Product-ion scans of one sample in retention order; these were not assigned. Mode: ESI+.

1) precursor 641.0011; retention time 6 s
640.9992 (999), 602.0280 (605), 507.9162 (317), 507.4187 (279), 639.2520 (250), 407.0022 (230), 529.9778 (230), 516.8734 (221), 557.0722 (211), 564.9705 (211), 461.3321 (202), 455.9914 (183), 465.0168 (183), 601.9781 (183), 431.0418 (173), 597.4073 (173), 621.2606 (173), 638.3845 (163)

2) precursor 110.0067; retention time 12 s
110.0069 (999), 86.9900 (964), 100.0227 (691), 82.0110 (529), 104.9991 (400), 96.9856 (189), 101.0251 (154), 87.9980 (106), 83.0117 (94), 105.9906 (58)

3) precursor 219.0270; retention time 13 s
219.0257 (999), 200.0455 (307), 185.0367 (166), 191.0336 (160), 177.0015 (127), 158.9916 (110), 208.0443 (110), 105.0325 (101), 145.0798 (96), 161.9961 (90), 214.0761 (90), 217.1107 (90), 176.9516 (84), 185.1173 (84), 134.0663 (82), 144.0638 (82), 161.0176 (82), 159.0307 (79)

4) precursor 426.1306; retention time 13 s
345.1046 (999), 263.0648 (539), 249.0436 (248), 264.0773 (233), 189.0102 (197), 203.0415 (188), 243.0212 (159), 279.0446 (153), 321.0519 (146), 261.0304 (129), 346.1110 (126), 407.1111 (124), 233.0460 (122), 365.0935 (111), 315.0893 (109), 399.0784 (108), 155.0103 (93), 245.0506 (89)

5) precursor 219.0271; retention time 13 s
219.0280 (999), 155.0293 (151), 191.0376 (151), 200.0424 (129), 143.0153 (104), 162.9895 (89), 190.0891 (82), 200.0960 (79), 167.0833 (74), 99.0415 (72), 126.0255 (72), 201.0867 (69), 200.1448 (67), 202.0897 (64), 173.0338 (59), 175.0238 (59), 182.0341 (59), 101.0790 (57)

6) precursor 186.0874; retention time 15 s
186.0874 (999), 155.0280 (107), 121.0838 (88), 157.0057 (85), 163.1011 (82), 110.0465 (79), 149.0934 (79), 161.9662 (72), 163.9414 (57), 143.9775 (53), 182.9858 (53)

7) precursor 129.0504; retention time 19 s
129.0504 (999), 112.0829 (235), 115.9784 (65), 113.0805 (51), 84.0412 (49), 100.9910 (47), 119.0117 (41), 110.9716 (39)

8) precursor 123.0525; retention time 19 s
123.0539 (999), 120.0295 (107), 102.0496 (59), 113.9641 (54)

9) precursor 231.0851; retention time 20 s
231.0858 (999), 229.1510 (175), 157.0976 (122), 212.1777 (100), 142.0555 (87), 115.0402 (81), 115.0862 (81), 189.0384 (81), 203.1137 (81), 184.1083 (75), 187.9822 (75), 194.9903 (75), 166.1012 (72), 199.0247 (72), 160.1016 (69), 170.1120 (69), 127.1144 (59), 181.0230 (56)

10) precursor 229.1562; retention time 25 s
229.1547 (999), 186.9523 (103), 211.1018 (96), 105.0303 (79), 183.1143 (68), 212.0920 (68), 136.0707 (50), 160.9801 (50), 137.0597 (48), 164.1065 (46), 141.0668 (44), 169.0510 (41), 210.1260 (39), 185.0439 (37), 205.0183 (37), 189.0064 (35), 154.0497 (31), 163.9614 (31)

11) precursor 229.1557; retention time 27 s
229.1548 (999), 204.9686 (84), 208.0873 (54), 213.1884 (50), 142.0840 (49), 205.0055 (47), 186.9245 (44), 186.9538 (42), 209.9670 (42), 178.1053 (40), 128.9491 (39), 147.1141 (39), 181.9546 (37), 105.0284 (35), 207.1110 (35), 96.0861 (34), 201.9825 (34), 224.1496 (30)

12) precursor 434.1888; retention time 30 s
434.1882 (999), 300.0323 (89), 145.0470 (68), 228.1869 (63), 173.0131 (60), 357.1433 (58), 367.1743 (58), 255.8035 (55), 296.9280 (55), 319.0366 (55), 188.0677 (52), 133.0599 (50), 261.0624 (50), 392.1835 (50), 159.0802 (47), 201.0679 (47), 394.9057 (47), 374.1476 (44)

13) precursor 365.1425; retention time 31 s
243.1151 (999), 315.0583 (760), 89.0588 (717), 286.0116 (717), 349.1258 (695), 270.0022 (673), 234.1310 (652), 155.0064 (608), 301.1573 (608), 363.1852 (608), 186.1139 (565), 215.0269 (565), 327.1610 (543), 198.0852 (521), 285.0633 (521), 308.0655 (521), 305.0918 (500), 151.0868 (478)

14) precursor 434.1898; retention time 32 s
434.1891 (999), 323.1607 (136), 174.0588 (85), 397.9413 (85), 201.0722 (82), 294.9919 (82), 240.1513 (79), 322.8932 (71), 172.9899 (68), 291.1393 (68), 357.8222 (65), 386.0442 (65), 241.9520 (63), 330.0532 (63), 375.1443 (63), 237.0639 (60), 313.0357 (60), 392.1709 (60)

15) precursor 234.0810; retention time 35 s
234.0829 (999), 214.0189 (189), 165.0078 (157), 225.0611 (157), 166.0952 (134), 216.9950 (126)

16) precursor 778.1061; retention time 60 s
157.0823 (999), 158.0863 (173), 644.0116 (101), 427.4250 (56), 533.4699 (56), 645.9360 (49), 211.0027 (45), 679.4270 (45), 464.8970 (44), 695.9125 (44), 592.8063 (42), 623.0146 (42), 552.6512 (40), 633.3682 (40), 392.9554 (38), 375.4546 (37), 422.5121 (37), 661.8143 (37)

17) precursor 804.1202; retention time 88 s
183.1001 (999), 184.1031 (193), 644.0090 (176), 645.0096 (45), 183.0258 (28), 618.4581 (26), 595.2122 (23), 646.5480 (22), 622.0320 (21), 474.9679 (21)

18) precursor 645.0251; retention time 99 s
645.0178 (999), 337.1114 (213), 105.0286 (169), 552.4357 (164), 336.8499 (153), 329.6911 (147), 149.0560 (131), 192.9814 (131), 517.2673 (131), 608.9052 (131), 315.1167 (104), 454.9749 (104), 542.9413 (104), 618.9449 (104), 466.8584 (98), 589.9651 (98), 617.9359 (98), 354.9386 (93)

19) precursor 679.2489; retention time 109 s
365.1378 (999), 337.1053 (423), 366.1421 (180), 338.1073 (96), 439.4731 (60), 585.0864 (53), 520.9839 (52), 580.0093 (46), 506.1653 (43), 335.0892 (37), 664.1108 (37), 626.9949 (34), 616.0690 (32), 447.0140 (30), 652.0283 (30)

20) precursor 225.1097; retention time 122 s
225.1093 (999), 204.9584 (103), 148.0595 (84), 202.0148 (73), 83.0184 (67), 182.9532 (64), 189.1622 (64), 172.0330 (61), 182.9857 (61), 185.0110 (59), 180.0700 (47)

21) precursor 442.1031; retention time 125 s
303.1223 (999), 439.1626 (901), 300.0558 (853), 345.1446 (853), 274.1502 (804), 152.9852 (779), 170.9950 (779), 273.0633 (755), 337.1054 (755), 171.0776 (634), 390.8409 (634), 186.0734 (609), 319.0620 (609), 408.2215 (560), 230.0676 (536), 302.8397 (536), 165.0538 (512), 233.0824 (512)

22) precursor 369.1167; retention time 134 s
369.1185 (999), 367.1819 (50), 185.0733 (48), 330.1127 (48), 367.1535 (48), 341.2255 (47), 198.0356 (46), 202.0074 (44), 327.6748 (43), 301.0659 (40), 314.1576 (39), 355.0978 (39), 161.0226 (37), 297.9910 (37), 322.0553 (37), 325.2076 (37), 238.0104 (35), 155.0638 (33)

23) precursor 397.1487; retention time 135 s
397.1476 (999), 337.1036 (208), 234.0831 (96), 357.9914 (58), 219.0711 (56), 232.0838 (56), 292.1860 (53), 199.1800 (50), 235.1075 (46), 313.1956 (46), 385.1888 (46), 175.0378 (42), 395.0988 (40), 303.0575 (38), 373.0751 (38), 333.1256 (37), 227.0662 (34), 285.0666 (34)

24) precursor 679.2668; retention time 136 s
365.1375 (999), 337.1058 (588), 366.1411 (264), 338.1039 (137), 677.2815 (101), 677.1928 (81), 397.1812 (68), 394.1295 (62), 487.1229 (62), 532.2447 (56), 677.3615 (56), 367.1383 (54), 417.0799 (50), 492.0521 (50), 283.0546 (48), 329.1312 (48), 518.1229 (48), 498.1315 (46)

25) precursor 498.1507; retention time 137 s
185.0780 (999), 498.1523 (698), 209.0844 (352), 495.1478 (334), 453.1500 (208), 337.1066 (175), 185.1031 (171), 299.1113 (138), 167.0730 (132), 259.0678 (129), 263.0911 (126), 170.0601 (123), 194.0648 (123), 495.1978 (123), 369.1116 (117), 314.0684 (114), 185.0136 (111), 441.1734 (111)

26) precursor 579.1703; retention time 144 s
579.1699 (999), 337.1056 (412), 267.1651 (135), 311.1446 (121), 156.0125 (107), 263.1273 (102), 309.1350 (102), 463.0908 (102), 577.2225 (97), 365.1440 (92), 459.1087 (88), 577.1787 (85), 87.0501 (83), 481.2560 (83), 307.1172 (78), 438.0839 (78), 484.7363 (76), 237.0749 (73)

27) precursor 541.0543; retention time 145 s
271.0334 (999), 156.0108 (216), 272.0339 (134), 273.0262 (88), 157.0200 (57), 274.0304 (53), 271.1207 (51), 425.1037 (50), 456.1176 (48), 312.0565 (42), 504.1744 (39), 525.2049 (38), 293.0334 (37), 459.1917 (37), 189.0896 (36), 532.1210 (35), 139.0382 (33), 484.1825 (33)

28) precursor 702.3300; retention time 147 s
702.3309 (999), 571.2722 (283), 644.0097 (266), 458.1888 (220), 286.1368 (218), 572.2723 (191), 240.1464 (102), 242.1564 (99), 417.1974 (99), 361.1764 (92), 615.6521 (92), 408.1555 (87), 258.1424 (85), 525.2722 (85), 213.1177 (82), 365.1358 (82), 190.0842 (80), 553.2999 (80)

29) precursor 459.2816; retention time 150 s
133.0834 (999), 459.2859 (804), 89.0564 (703), 177.1126 (387), 221.1388 (290), 372.1925 (142), 380.1141 (124), 115.0777 (118), 397.9526 (112), 134.0894 (106), 345.1356 (98), 90.0471 (89), 213.1009 (89), 248.0840 (86), 285.0823 (86), 195.1231 (80), 339.1337 (80), 175.0995 (77)

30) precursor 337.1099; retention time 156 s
337.1058 (999), 305.0966 (116), 314.1027 (40), 249.1150 (33), 248.0798 (19), 214.0143 (10), 253.0436 (8), 245.0765 (8), 250.1194 (8), 335.2118 (8), 213.0590 (7), 187.0365 (7), 239.0760 (7), 297.0681 (7), 217.0844 (7), 254.0796 (7), 269.0984 (7), 329.1559 (7)

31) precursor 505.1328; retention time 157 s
505.1332 (999), 267.1562 (122), 462.1986 (122), 337.1070 (116), 165.1050 (104), 181.0538 (104), 290.1094 (104), 348.1110 (94), 250.1107 (91), 263.1235 (91), 442.2295 (91), 382.0562 (88), 377.1255 (82), 496.2088 (82), 329.1758 (79), 331.0882 (79), 485.0746 (79), 255.0058 (76)

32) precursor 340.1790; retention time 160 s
338.1114 (999), 340.1801 (770), 163.0741 (161), 261.0739 (62), 337.0990 (60), 219.0095 (51), 221.1567 (48), 330.1566 (46), 281.1373 (43), 249.0871 (41), 295.2010 (41), 187.0810 (40), 193.0790 (40), 283.0970 (40), 181.0230 (37), 309.1790 (37), 207.0550 (35), 211.0974 (33)

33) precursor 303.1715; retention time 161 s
180.1012 (999), 124.0729 (313), 303.1741 (176), 185.1124 (117), 217.0744 (117), 283.1190 (100), 249.0628 (93), 293.0939 (93), 166.9898 (87), 180.1421 (80), 160.9705 (73), 249.1918 (67), 279.0814 (67), 262.9525 (63), 240.1003 (60), 210.1959 (57), 243.0857 (57), 285.1685 (57)

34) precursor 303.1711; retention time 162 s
180.1000 (999), 301.1446 (108), 303.1738 (108), 168.9952 (87), 277.1384 (85), 285.0739 (83), 198.9660 (80), 181.0953 (73), 220.0475 (73), 169.0909 (71), 120.0790 (69), 261.1039 (60), 124.0755 (57), 182.0838 (55), 281.0250 (55), 138.0918 (53), 225.9787 (53), 231.0491 (53)

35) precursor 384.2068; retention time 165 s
384.2058 (999), 194.1648 (106), 317.1583 (98), 376.2304 (79), 195.0584 (72), 256.0984 (70), 141.0263 (67), 194.1303 (67), 225.1045 (67), 253.0904 (67), 117.0665 (65), 325.2771 (65), 211.0591 (60), 319.8788 (60), 285.1056 (58), 348.3887 (58), 160.0927 (55), 196.0451 (55)

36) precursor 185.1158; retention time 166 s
185.1163 (999), 145.1033 (135), 141.9580 (129), 143.9974 (116), 126.0112 (113), 180.0260 (106), 163.9404 (100), 163.1200 (87), 178.9531 (84), 181.1248 (81), 143.0625 (71), 148.9611 (71), 108.9420 (58)

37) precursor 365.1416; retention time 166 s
365.1375 (999), 261.1068 (54), 347.1559 (41), 363.1453 (37), 363.2002 (36), 155.0946 (35), 342.7019 (34), 209.0767 (30), 309.1194 (29), 221.1182 (26), 247.1474 (26), 249.1477 (26), 325.1354 (26), 236.0112 (25), 290.0891 (25), 341.0701 (25), 106.9672 (24), 189.0472 (24)

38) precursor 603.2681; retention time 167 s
415.1660 (999), 416.1685 (198), 245.0698 (128), 263.0805 (101), 227.0579 (93), 337.1035 (36), 413.1416 (34), 417.1770 (32), 433.1763 (20)

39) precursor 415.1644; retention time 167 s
415.1630 (999), 245.0715 (631), 263.0786 (443), 227.0605 (364), 188.1036 (84), 246.0717 (57), 397.1450 (50), 413.2347 (50), 319.1024 (49), 322.1221 (47), 227.0306 (46), 263.0473 (45), 264.0754 (45), 281.0869 (45), 228.0578 (44), 373.1469 (41), 413.3272 (41), 243.1508 (38)

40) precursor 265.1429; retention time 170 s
265.1409 (999), 249.1358 (65), 243.0812 (55), 205.0509 (50), 244.0804 (50), 209.0978 (43), 210.1223 (43), 184.0722 (40), 209.0592 (40), 237.1534 (38), 262.0026 (38), 103.0345 (36), 209.1198 (36), 237.0353 (36), 248.3089 (36), 197.0173 (35), 138.9805 (30), 167.1100 (30)

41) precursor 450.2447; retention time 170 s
450.2475 (999), 448.2635 (150), 447.2407 (133), 164.0719 (90), 448.7166 (90), 210.1155 (85), 409.0654 (85), 385.2174 (77), 395.1718 (75), 425.7170 (73), 173.1335 (70), 188.1052 (70), 224.9740 (70), 405.0079 (70), 253.0429 (65), 258.0544 (65), 367.1583 (65), 349.2029 (63)

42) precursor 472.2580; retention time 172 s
472.2563 (999), 297.1500 (128), 89.0556 (101), 87.0444 (90), 146.0930 (76), 160.9950 (72), 226.1131 (67), 153.0209 (63), 166.0904 (63), 347.1667 (61), 367.8175 (61), 177.1118 (59), 221.1337 (59), 360.1028 (59), 127.0746 (53), 221.2094 (53), 295.0904 (53), 353.1386 (53)

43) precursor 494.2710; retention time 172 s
494.2748 (999), 151.0401 (236), 169.0502 (98), 337.1101 (94), 491.2965 (92), 185.0841 (84), 303.1222 (82), 491.2631 (80), 335.1120 (69), 483.2773 (69), 334.0924 (63), 366.1309 (63), 305.1269 (61), 492.2873 (59), 138.0913 (57), 161.1321 (57), 189.1145 (57), 382.7017 (57)

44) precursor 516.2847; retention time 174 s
516.2815 (999), 307.1600 (150), 513.7789 (141), 513.2739 (127), 232.1319 (104), 275.0455 (102), 462.3020 (102), 213.1029 (99), 322.1302 (96), 206.0790 (93), 479.0443 (93), 284.0350 (90), 163.0458 (87), 188.1002 (87), 305.1064 (87), 208.1296 (82), 89.0558 (79), 123.0908 (76)

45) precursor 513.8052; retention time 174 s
233.0809 (999), 512.2423 (432), 191.1429 (398), 301.1122 (398), 505.3057 (330), 408.1500 (322), 301.9969 (313), 206.0763 (288), 187.0682 (271), 300.9930 (271), 338.1129 (271), 383.1052 (271), 432.9579 (271), 343.0884 (254), 392.1498 (254), 189.1157 (245), 298.9997 (245), 512.1932 (245)

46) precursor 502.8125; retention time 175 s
295.0523 (999), 313.0638 (589), 285.0674 (305), 233.0798 (296), 296.0507 (215), 267.0550 (213), 133.0834 (205), 494.3058 (122), 459.1202 (120), 501.2569 (117), 249.0457 (110), 293.1335 (107), 295.1219 (103), 348.1204 (103), 89.0606 (95), 181.0397 (90), 221.1447 (90), 233.0517 (85)

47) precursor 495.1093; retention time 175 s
303.0323 (999), 267.0548 (573), 459.1329 (510), 285.0653 (431), 285.0222 (266), 305.0300 (228), 249.0408 (179), 301.0960 (163), 179.0018 (150), 460.1379 (146), 311.0811 (111), 283.0856 (105), 495.1133 (100), 304.0348 (92), 493.1829 (83), 287.0210 (74), 215.0236 (61), 268.0576 (60)

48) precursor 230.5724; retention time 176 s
105.0314 (999), 179.0014 (296), 149.0604 (288), 215.0227 (225), 197.0113 (212), 160.9918 (195), 207.0540 (194), 163.0290 (159), 181.0370 (110), 150.0601 (91), 189.1095 (60), 106.0334 (58), 225.0653 (53), 208.9443 (47), 193.1540 (46), 219.0361 (46), 165.9960 (44), 137.0563 (39)

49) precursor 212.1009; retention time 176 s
149.0588 (999), 105.0308 (337), 150.0626 (105)

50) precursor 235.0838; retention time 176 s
233.0781 (999), 235.0860 (752), 205.0810 (100), 143.9947 (62), 149.0584 (59), 106.0310 (53), 163.0278 (53), 173.0939 (50), 135.0815 (47)

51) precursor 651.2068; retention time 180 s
337.1066 (999), 338.1128 (212), 648.8652 (131), 648.3568 (72), 339.1106 (47), 649.3641 (23)

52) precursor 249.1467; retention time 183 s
249.1468 (999), 129.0483 (191), 228.1013 (98), 167.0585 (84), 215.0213 (84), 86.0892 (82), 149.0834 (73), 247.1029 (65), 97.0271 (62), 245.0974 (59)

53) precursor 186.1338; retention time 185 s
163.1145 (999), 181.1277 (402), 145.1059 (195), 127.0937 (120), 163.0324 (117), 164.0571 (102), 149.0971 (96), 142.0584 (93), 183.0767 (93), 85.0976 (87), 103.0159 (78), 128.0926 (75), 147.1008 (72), 134.9915 (69), 162.9945 (66), 144.9929 (63)

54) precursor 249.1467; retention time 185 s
249.1499 (999), 179.0021 (116), 173.1349 (92), 155.0735 (86), 199.0157 (78), 216.0980 (76), 187.1103 (70), 137.0950 (67), 181.0501 (65), 192.9992 (65), 169.0979 (62), 212.2125 (57), 220.1406 (57), 107.0485 (54), 141.0213 (54), 204.0730 (54), 237.0828 (51), 215.0100 (49)

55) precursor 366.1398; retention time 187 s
366.1418 (999), 249.1110 (221), 123.0358 (172), 291.1177 (161), 195.0987 (153), 282.0742 (116), 309.1800 (112), 177.0116 (108), 135.0292 (105), 145.1024 (101), 225.1066 (101), 322.9427 (101), 344.0582 (101), 123.0789 (86), 156.0620 (86), 244.1034 (86), 207.1075 (82), 175.1234 (79)

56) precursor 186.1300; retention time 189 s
163.1147 (999), 181.1240 (268), 145.1038 (225), 127.0962 (98), 139.0361 (93), 165.1158 (88), 186.1287 (84), 144.9940 (62), 89.0411 (57), 174.0983 (57), 79.0153 (53), 103.0581 (53), 133.0145 (53), 164.1222 (53), 182.1247 (50), 141.9582 (48), 163.0204 (48), 168.1145 (48)

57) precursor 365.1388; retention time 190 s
365.1383 (999), 363.1774 (32), 183.0646 (30), 221.1083 (28), 363.2841 (23), 245.1622 (22), 119.0685 (21), 261.0619 (21), 295.1546 (21), 153.0926 (20), 275.2092 (20), 321.1246 (20), 86.0254 (19), 188.0933 (19), 215.0144 (19), 319.1413 (19), 313.1133 (17), 197.0144 (16)

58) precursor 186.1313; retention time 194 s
163.1148 (999), 145.1040 (256), 181.1232 (228), 127.0908 (112), 163.9404 (100), 77.0031 (74), 147.0997 (69), 95.0118 (64), 125.0509 (64), 143.9585 (57), 182.9547 (57), 164.1087 (55), 163.0023 (52), 139.0769 (45), 186.1275 (38)

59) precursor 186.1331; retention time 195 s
163.1139 (999), 181.1245 (394), 127.0903 (238), 164.1137 (143), 89.0412 (129), 93.0326 (92), 163.0042 (92), 176.9206 (88), 182.1258 (88), 75.0223 (82), 84.9536 (78), 163.0303 (78), 186.1346 (78), 143.9596 (75), 104.0349 (71), 129.0701 (68), 115.9630 (61), 163.9436 (54)

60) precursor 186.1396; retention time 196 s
163.1137 (999), 181.1252 (800), 145.1049 (362), 127.0918 (202), 75.0217 (183), 164.0952 (137), 145.0804 (111), 129.0735 (108), 154.0624 (108), 163.0882 (82), 99.0750 (78), 170.0577 (78), 146.1063 (75), 167.1073 (69), 163.0209 (65), 165.0080 (59), 107.0487 (55), 144.0092 (55)

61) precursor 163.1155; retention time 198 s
105.0307 (999), 149.0647 (491), 140.0644 (226), 128.0495 (124), 106.0365 (120), 128.9977 (120), 151.0623 (102), 107.0181 (94), 128.0916 (85), 137.0511 (73)

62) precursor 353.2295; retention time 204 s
353.2302 (999), 351.2162 (132), 234.0854 (121), 302.2020 (99), 243.1101 (96), 235.1326 (94), 342.1187 (94), 351.1735 (91), 217.0961 (85), 165.0901 (83), 268.0980 (80), 163.0725 (74), 225.9894 (74), 275.1182 (74), 335.1960 (72), 167.0380 (69), 189.0979 (69), 153.0832 (66)

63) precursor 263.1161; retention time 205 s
261.1106 (999), 263.1177 (243), 149.0594 (20)

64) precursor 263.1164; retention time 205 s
261.1096 (999), 263.1173 (255), 261.0643 (48)

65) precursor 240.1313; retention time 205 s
163.0741 (999), 105.0312 (282), 117.0894 (147), 164.0793 (89)

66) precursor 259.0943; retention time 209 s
259.0964 (999), 225.0723 (110), 190.0685 (105), 193.1533 (84), 242.1189 (81), 197.0794 (75), 175.0105 (73), 194.9030 (67), 185.1128 (55), 223.0553 (55)

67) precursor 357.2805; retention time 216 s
357.2828 (999), 161.1302 (128), 247.1698 (121), 189.1621 (100), 163.1498 (98), 355.2805 (68), 181.1286 (61), 215.1876 (61), 201.1624 (60), 339.2747 (60), 150.0619 (56), 159.1152 (56), 162.0802 (56), 177.1491 (56), 355.2405 (56), 123.1166 (50), 141.0933 (50), 207.1416 (50)

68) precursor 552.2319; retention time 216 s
529.2160 (999), 511.2062 (306), 395.2251 (303), 494.1987 (235), 413.2363 (222), 493.2001 (216), 549.3718 (187), 414.2409 (180), 547.1804 (177), 549.3019 (161), 339.1114 (122), 531.2207 (122), 397.1645 (116), 505.8033 (113), 431.2479 (110), 480.4559 (110), 506.1110 (106), 479.2258 (100)

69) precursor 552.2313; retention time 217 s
529.2164 (999), 530.2145 (526), 511.2086 (309), 413.2358 (233), 549.3764 (188), 493.1948 (168), 337.1051 (136), 547.2213 (122), 395.2247 (116), 494.2056 (89), 533.2040 (71), 549.3273 (70), 255.2151 (63), 512.2916 (63), 338.1141 (59), 531.2234 (59), 468.2820 (55), 493.1024 (55)

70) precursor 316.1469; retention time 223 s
149.0588 (999), 180.1037 (181), 150.0648 (115), 105.0311 (78), 304.1786 (44), 303.1803 (44), 138.0112 (34), 243.0790 (30), 222.0534 (29), 218.0528 (28), 305.1910 (27), 234.1810 (26), 152.0610 (22), 187.0166 (22), 124.1083 (20), 136.9569 (20)

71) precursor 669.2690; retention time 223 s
337.1052 (999), 353.1046 (662), 669.2725 (308), 338.1146 (286), 609.2572 (192), 354.1029 (172), 622.0297 (65), 623.0347 (59), 332.9317 (57), 666.4635 (55), 227.1495 (54), 667.2238 (54), 667.3530 (54), 382.2225 (52), 505.0451 (52), 187.0583 (47), 371.0903 (45), 411.2049 (45)

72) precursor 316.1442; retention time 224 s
149.0579 (999), 180.1022 (182), 150.0606 (105), 303.1751 (45), 105.0291 (43), 283.1719 (39), 107.8732 (32), 316.1404 (32), 265.0685 (31), 314.0269 (31), 273.0649 (30), 206.9461 (28), 208.0224 (28), 210.0506 (28), 227.1241 (28), 224.0612 (26), 133.1061 (25), 219.0249 (25)

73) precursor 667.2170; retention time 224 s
337.1063 (999), 353.1016 (944), 354.1068 (561), 338.1126 (210), 227.1385 (166), 549.2535 (114), 355.1109 (101), 441.7705 (98), 337.1558 (93), 398.6594 (93), 577.0383 (93), 528.2791 (90), 118.9792 (87), 125.0973 (84), 433.2184 (84), 609.2682 (84), 216.1591 (82), 339.1423 (82)

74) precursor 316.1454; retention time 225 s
149.0591 (999), 150.0616 (148), 180.0976 (127), 105.0289 (118), 303.1692 (53), 281.2188 (51), 222.0464 (48), 204.0277 (46), 124.0752 (40), 240.0565 (38), 297.2473 (35), 297.0580 (33), 151.0650 (27), 239.9224 (26), 261.2172 (26), 149.0270 (25), 236.0717 (25), 299.1957 (25)

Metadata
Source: Homo sapiens
MS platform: maXis
Run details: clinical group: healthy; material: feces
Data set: DrugMetabolism
